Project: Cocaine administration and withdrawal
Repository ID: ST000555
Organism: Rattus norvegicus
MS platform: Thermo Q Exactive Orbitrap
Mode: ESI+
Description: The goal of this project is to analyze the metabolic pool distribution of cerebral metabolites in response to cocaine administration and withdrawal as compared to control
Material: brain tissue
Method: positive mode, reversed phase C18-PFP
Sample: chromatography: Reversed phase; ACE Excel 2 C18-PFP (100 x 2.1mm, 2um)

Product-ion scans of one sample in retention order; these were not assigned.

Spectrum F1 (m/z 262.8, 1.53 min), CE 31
86.2 (8), 131.0 (6), 132.2 (97), 162.1 (7), 172.3 (5), 173.0 (56), 174.1 (20), 185.1 (5), 186.4 (6), 187.1 (47), 188.0 (6), 204.3 (7), 216.1 (88), 217.1 (25), 217.9 (10), 219.1 (19), 220.1 (4), 226.0 (9), 230.4 (16), 231.1 (100), 233.3 (9), 234.1 (19), 235.2 (11), 236.2 (6), 244.0 (32), 245.1 (21), 246.3 (10), 249.0 (5)

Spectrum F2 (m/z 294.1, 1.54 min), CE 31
276.1 (100)

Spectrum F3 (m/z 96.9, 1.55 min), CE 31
69.2 (100), 79.4 (78)

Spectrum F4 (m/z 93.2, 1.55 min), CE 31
57.1 (17), 75.1 (100)

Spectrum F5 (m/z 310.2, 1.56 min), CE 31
98.1 (4), 116.1 (10), 126.1 (15), 167.2 (3), 195.0 (30), 213.1 (100), 214.2 (4)

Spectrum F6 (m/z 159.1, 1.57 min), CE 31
99.1 (100), 100.1 (65), 117.1 (10), 141.0 (21)

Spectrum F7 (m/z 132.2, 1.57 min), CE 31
86.2 (100)

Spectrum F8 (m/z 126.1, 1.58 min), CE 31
109.1 (100)

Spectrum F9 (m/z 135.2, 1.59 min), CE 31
89.1 (100), 107.1 (3)

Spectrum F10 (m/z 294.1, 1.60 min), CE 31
276.1 (100)

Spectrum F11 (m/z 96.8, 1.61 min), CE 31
55.2 (37), 56.2 (2), 57.2 (4), 67.0 (35), 69.1 (93), 76.1 (4), 79.1 (100)

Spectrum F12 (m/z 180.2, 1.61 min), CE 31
110.1 (20), 111.2 (3), 114.3 (3), 133.1 (42), 134.1 (77), 135.2 (43), 136.1 (4), 137.2 (100), 138.1 (14), 139.2 (2), 145.1 (5), 147.3 (4), 148.1 (4), 151.1 (5), 152.1 (9), 152.9 (3), 160.9 (8), 162.1 (69), 163.1 (96), 165.2 (10), 180.2 (45)

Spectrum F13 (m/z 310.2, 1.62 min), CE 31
98.1 (4), 116.1 (10), 126.0 (16), 167.2 (2), 195.0 (32), 213.1 (100), 214.2 (2), 300.8 (4)

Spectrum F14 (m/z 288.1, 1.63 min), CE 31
270.1 (100)

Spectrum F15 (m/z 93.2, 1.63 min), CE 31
57.1 (12), 75.0 (100)

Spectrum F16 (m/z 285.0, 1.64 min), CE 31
153.0 (100)

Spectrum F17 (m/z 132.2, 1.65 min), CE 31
86.2 (100)

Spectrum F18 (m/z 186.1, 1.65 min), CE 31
77.1 (3), 95.0 (5), 104.1 (8), 110.0 (46), 111.2 (8), 120.1 (9), 123.2 (17), 125.1 (3), 126.1 (8), 138.1 (5), 139.1 (23), 140.1 (13), 141.1 (4), 142.8 (18), 149.2 (7), 150.3 (3), 151.1 (11), 153.1 (6), 154.0 (6), 155.2 (7), 156.2 (3), 157.1 (22), 158.2 (10), 167.1 (100), 168.3 (53), 169.1 (76), 170.0 (77), 186.1 (6)

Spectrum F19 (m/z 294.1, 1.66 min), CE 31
276.1 (100)

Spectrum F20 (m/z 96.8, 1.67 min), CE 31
55.2 (41), 67.2 (11), 69.0 (96), 79.1 (100), 96.6 (3)

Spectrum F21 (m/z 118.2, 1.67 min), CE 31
72.1 (100), 100.1 (7)

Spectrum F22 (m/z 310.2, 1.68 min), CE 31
98.2 (4), 116.1 (9), 126.0 (16), 167.1 (3), 195.1 (30), 213.1 (100), 214.2 (3)

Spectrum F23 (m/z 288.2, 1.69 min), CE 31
270.1 (100)

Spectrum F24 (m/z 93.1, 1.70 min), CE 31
57.1 (12), 75.0 (100)

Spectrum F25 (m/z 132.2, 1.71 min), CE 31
86.2 (100)

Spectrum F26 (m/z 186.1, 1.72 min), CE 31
77.2 (5), 95.1 (7), 104.0 (9), 109.3 (6), 110.1 (58), 111.1 (6), 120.0 (8), 123.1 (28), 125.1 (3), 126.1 (9), 138.1 (8), 139.1 (22), 140.2 (14), 141.1 (3), 142.1 (7), 143.1 (15), 144.2 (5), 149.1 (8), 151.2 (11), 153.2 (5), 154.0 (6), 156.4 (4), 157.1 (25), 158.1 (11), 167.1 (99), 168.2 (65), 169.1 (100), 170.1 (66)

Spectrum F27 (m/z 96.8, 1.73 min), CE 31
55.2 (39), 67.1 (6), 68.2 (4), 69.1 (67), 79.1 (100), 97.1 (3)

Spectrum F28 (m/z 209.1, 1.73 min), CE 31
163.1 (3), 192.0 (100)

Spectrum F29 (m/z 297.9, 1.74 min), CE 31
152.2 (100)

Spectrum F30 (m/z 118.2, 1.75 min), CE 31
72.1 (100), 100.1 (3)

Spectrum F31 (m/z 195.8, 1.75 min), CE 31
70.1 (9), 89.1 (29), 107.1 (4), 133.1 (30), 138.2 (7), 150.1 (2), 151.0 (13), 152.1 (4), 153.2 (2), 163.2 (6), 164.0 (100), 167.1 (5), 168.1 (2), 177.1 (20), 178.0 (16), 179.0 (3), 181.6 (2)

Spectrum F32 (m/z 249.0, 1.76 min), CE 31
120.0 (21), 144.0 (33), 161.0 (23), 189.1 (2), 203.0 (10), 207.1 (26), 231.0 (100)

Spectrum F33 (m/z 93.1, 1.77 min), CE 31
57.2 (11), 75.1 (100)

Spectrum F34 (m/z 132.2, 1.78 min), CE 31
86.1 (100)

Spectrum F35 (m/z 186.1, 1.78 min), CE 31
77.1 (3), 95.1 (5), 100.1 (3), 102.3 (3), 104.1 (5), 110.1 (52), 111.1 (6), 120.0 (6), 123.2 (14), 125.2 (3), 126.1 (10), 138.2 (7), 139.1 (20), 140.2 (11), 141.1 (4), 142.1 (5), 143.1 (8), 149.1 (6), 150.4 (4), 151.2 (8), 153.1 (6), 153.9 (4), 157.2 (18), 158.1 (42), 167.1 (100), 168.1 (53), 169.0 (64), 170.1 (52)

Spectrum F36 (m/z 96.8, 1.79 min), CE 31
55.2 (34), 67.1 (5), 69.2 (82), 79.2 (100), 97.2 (11)

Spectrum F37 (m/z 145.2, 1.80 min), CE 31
85.1 (100), 86.1 (7), 98.1 (4), 99.1 (11), 103.2 (5), 126.2 (6), 127.1 (71)

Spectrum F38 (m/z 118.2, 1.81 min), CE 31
72.1 (100), 100.1 (4)

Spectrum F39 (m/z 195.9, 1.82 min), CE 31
70.1 (5), 89.2 (18), 107.1 (2), 133.1 (20), 138.1 (4), 151.1 (6), 152.2 (3), 163.9 (100), 167.1 (3), 177.1 (13), 178.1 (9), 179.0 (2), 181.7 (2)

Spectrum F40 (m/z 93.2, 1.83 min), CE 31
57.1 (13), 75.1 (100)

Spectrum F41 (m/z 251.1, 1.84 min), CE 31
162.0 (12), 177.0 (7), 178.1 (8), 179.1 (77), 180.2 (15), 191.1 (70), 192.1 (10), 193.2 (3), 205.0 (18), 206.1 (4), 223.1 (2), 232.3 (6), 233.1 (100), 234.1 (14), 251.0 (9)

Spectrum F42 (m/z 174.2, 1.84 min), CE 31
127.3 (23), 128.2 (100), 157.1 (3)

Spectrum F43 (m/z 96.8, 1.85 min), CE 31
55.6 (24), 57.2 (26), 67.1 (54), 69.3 (51), 79.2 (100), 97.1 (22)

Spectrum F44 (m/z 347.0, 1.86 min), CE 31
128.2 (5), 174.2 (100)

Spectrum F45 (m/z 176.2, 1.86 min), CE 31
127.2 (6), 128.2 (48), 129.1 (100), 130.2 (4), 157.1 (3), 158.1 (4)

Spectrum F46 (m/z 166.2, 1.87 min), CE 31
120.1 (100), 149.1 (3)

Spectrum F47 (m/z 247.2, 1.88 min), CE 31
72.1 (13), 118.1 (100), 184.1 (5), 229.2 (10), 230.1 (30)

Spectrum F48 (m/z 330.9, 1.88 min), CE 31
120.1 (6), 166.1 (100)

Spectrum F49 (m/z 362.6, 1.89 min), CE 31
166.2 (10), 196.2 (9), 197.2 (6), 198.2 (9), 200.1 (5), 213.1 (6), 214.9 (5), 245.0 (5), 257.1 (7), 265.0 (5), 278.1 (5), 285.1 (5), 286.3 (7), 287.1 (33), 288.3 (5), 301.1 (7), 307.3 (5), 316.1 (11), 317.1 (4), 319.5 (7), 330.0 (10), 337.6 (6), 344.2 (100), 345.1 (29), 346.1 (5), 351.5 (6), 352.9 (9), 354.1 (5)

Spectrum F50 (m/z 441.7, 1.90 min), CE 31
166.2 (48), 261.2 (63), 262.1 (17), 276.1 (62), 279.8 (24), 296.2 (17), 320.0 (17), 344.1 (21), 355.4 (16), 360.9 (40), 368.3 (16), 382.8 (15), 391.9 (20), 395.2 (24), 396.2 (19), 397.2 (31), 405.1 (27), 406.2 (23), 407.3 (14), 411.9 (31), 413.1 (16), 418.7 (15), 419.8 (37), 423.2 (89), 424.2 (100), 425.3 (41), 432.2 (44), 433.3 (38)

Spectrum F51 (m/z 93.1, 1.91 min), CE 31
57.1 (12), 75.2 (100)
